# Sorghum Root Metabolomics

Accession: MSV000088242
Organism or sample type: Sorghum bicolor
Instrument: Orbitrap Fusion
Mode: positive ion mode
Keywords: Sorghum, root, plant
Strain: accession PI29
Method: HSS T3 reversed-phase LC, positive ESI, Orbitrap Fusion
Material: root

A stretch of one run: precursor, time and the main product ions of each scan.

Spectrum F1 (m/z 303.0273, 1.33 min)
190.004 / 58
190.988 / 369
200.974 / 40
218.984 / 999
232.016 / 27
233.011 / 297

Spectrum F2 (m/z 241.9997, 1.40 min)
134.999 / 114
153.009 / 112
162.994 / 287
172.979 / 19
190.989 / 999
200.974 / 19
218.984 / 919
231.970 / 20

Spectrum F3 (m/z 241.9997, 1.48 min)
84.959 / 14
134.998 / 110
153.009 / 115
162.993 / 286
172.978 / 15
190.988 / 999
200.974 / 15
218.983 / 888
231.969 / 16

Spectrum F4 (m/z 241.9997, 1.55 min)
84.960 / 15
134.999 / 107
153.010 / 111
162.994 / 282
172.979 / 21
181.005 / 11
190.989 / 999
200.974 / 23
218.984 / 877
231.970 / 20

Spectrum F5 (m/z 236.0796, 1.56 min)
149.011 / 275
162.042 / 999
177.066 / 210
236.078 / 18

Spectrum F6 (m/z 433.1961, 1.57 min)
133.016 / 22
149.011 / 545
162.043 / 104
176.058 / 14
177.066 / 219
192.090 / 84
196.868 / 53
212.842 / 253
236.080 / 999
253.055 / 13

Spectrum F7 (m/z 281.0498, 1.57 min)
186.779 / 34
196.868 / 177
212.819 / 59
212.842 / 999
240.187 / 33

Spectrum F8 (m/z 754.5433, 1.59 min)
196.868 / 141
212.842 / 999
214.840 / 167
338.801 / 127
354.773 / 426
357.064 / 50
370.747 / 167
496.704 / 124
512.679 / 313
528.653 / 83

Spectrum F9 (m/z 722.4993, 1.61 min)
212.842 / 681
214.839 / 160
251.030 / 42
354.778 / 30
370.748 / 75
372.745 / 107
374.744 / 52
386.665 / 56
386.721 / 999
388.722 / 41

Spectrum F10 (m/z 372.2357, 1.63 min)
95.060 / 358
154.133 / 999
175.118 / 62
198.123 / 714

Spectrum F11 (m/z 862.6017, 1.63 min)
122.924 / 431
190.009 / 14
190.911 / 86
206.886 / 999
235.057 / 16
251.030 / 50
274.873 / 204
290.847 / 343
291.729 / 13
396.976 / 15

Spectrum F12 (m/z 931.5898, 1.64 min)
122.924 / 605
124.922 / 115
190.912 / 179
206.886 / 999
208.884 / 343
208.972 / 231
274.873 / 436
276.872 / 184
290.847 / 393
292.846 / 195

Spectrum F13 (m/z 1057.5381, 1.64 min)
122.924 / 964
206.885 / 999
208.972 / 630
251.030 / 443
259.294 / 202
274.873 / 438
290.847 / 889
315.898 / 213
355.651 / 192
426.821 / 210

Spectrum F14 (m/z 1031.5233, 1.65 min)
122.924 / 453
206.885 / 999
208.884 / 272
208.972 / 657
251.030 / 103
274.873 / 262
290.847 / 721
292.845 / 228
292.932 / 149
314.914 / 91

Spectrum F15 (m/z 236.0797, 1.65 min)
90.122 / 10
149.011 / 316
162.043 / 999
177.066 / 172
236.080 / 15

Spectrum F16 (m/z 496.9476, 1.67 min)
122.924 / 101
124.922 / 77
133.058 / 25
192.998 / 192
208.972 / 328
230.952 / 25
239.998 / 25
326.988 / 69
329.024 / 239
344.998 / 999

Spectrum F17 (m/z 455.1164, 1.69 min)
112.895 / 999
208.972 / 126
210.970 / 58
243.790 / 28
413.209 / 23
455.116 / 108

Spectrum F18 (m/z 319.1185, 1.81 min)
104.107 / 352
110.071 / 24
136.061 / 186
184.064 / 999

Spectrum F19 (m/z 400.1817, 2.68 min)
118.086 / 44
136.061 / 999
178.072 / 69
202.071 / 35
208.083 / 71
232.083 / 111
236.836 / 25
250.093 / 148
268.104 / 717

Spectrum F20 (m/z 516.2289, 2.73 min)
86.096 / 110
91.912 / 35
123.044 / 406
132.102 / 106
144.130 / 36
165.055 / 999
175.183 / 34
208.794 / 35
211.823 / 36
409.426 / 40

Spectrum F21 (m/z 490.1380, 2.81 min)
145.028 / 96
153.054 / 102
155.201 / 52
166.085 / 69
177.054 / 999
195.065 / 180
316.069 / 51

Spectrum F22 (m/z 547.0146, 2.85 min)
216.992 / 284
235.003 / 323
239.013 / 239
267.009 / 211
283.003 / 371
310.998 / 898
329.008 / 426
336.977 / 469
354.988 / 873
372.998 / 999

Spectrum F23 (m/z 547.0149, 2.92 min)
216.992 / 295
235.002 / 240
239.013 / 231
267.008 / 213
283.003 / 373
310.998 / 994
329.009 / 365
336.977 / 411
354.987 / 966
372.998 / 999

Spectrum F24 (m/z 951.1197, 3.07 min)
202.106 / 30
344.066 / 36
362.077 / 200
403.093 / 60
419.075 / 32
456.119 / 47
474.130 / 152
492.057 / 34
492.140 / 999
492.224 / 32

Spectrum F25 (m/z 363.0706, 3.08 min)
177.052 / 60
202.092 / 238
220.102 / 122
242.087 / 320
260.098 / 999

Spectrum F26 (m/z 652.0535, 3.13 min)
202.107 / 122
226.097 / 61
247.049 / 67
291.041 / 105
344.065 / 170
362.077 / 527
403.093 / 215
456.121 / 169
474.130 / 430
492.140 / 999

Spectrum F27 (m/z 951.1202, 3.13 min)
202.107 / 36
344.067 / 54
362.077 / 218
372.062 / 26
395.792 / 20
403.092 / 81
456.117 / 45
474.129 / 169
492.057 / 34
492.139 / 999

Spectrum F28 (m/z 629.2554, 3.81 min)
146.060 / 83
188.071 / 999
205.097 / 133
231.136 / 29
261.992 / 34
406.655 / 33
553.847 / 41

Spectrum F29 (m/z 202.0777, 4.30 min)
86.096 / 999
132.101 / 119
173.909 / 42
202.077 / 43

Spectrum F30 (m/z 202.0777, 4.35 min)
86.096 / 999
132.101 / 195
199.092 / 31
202.077 / 40
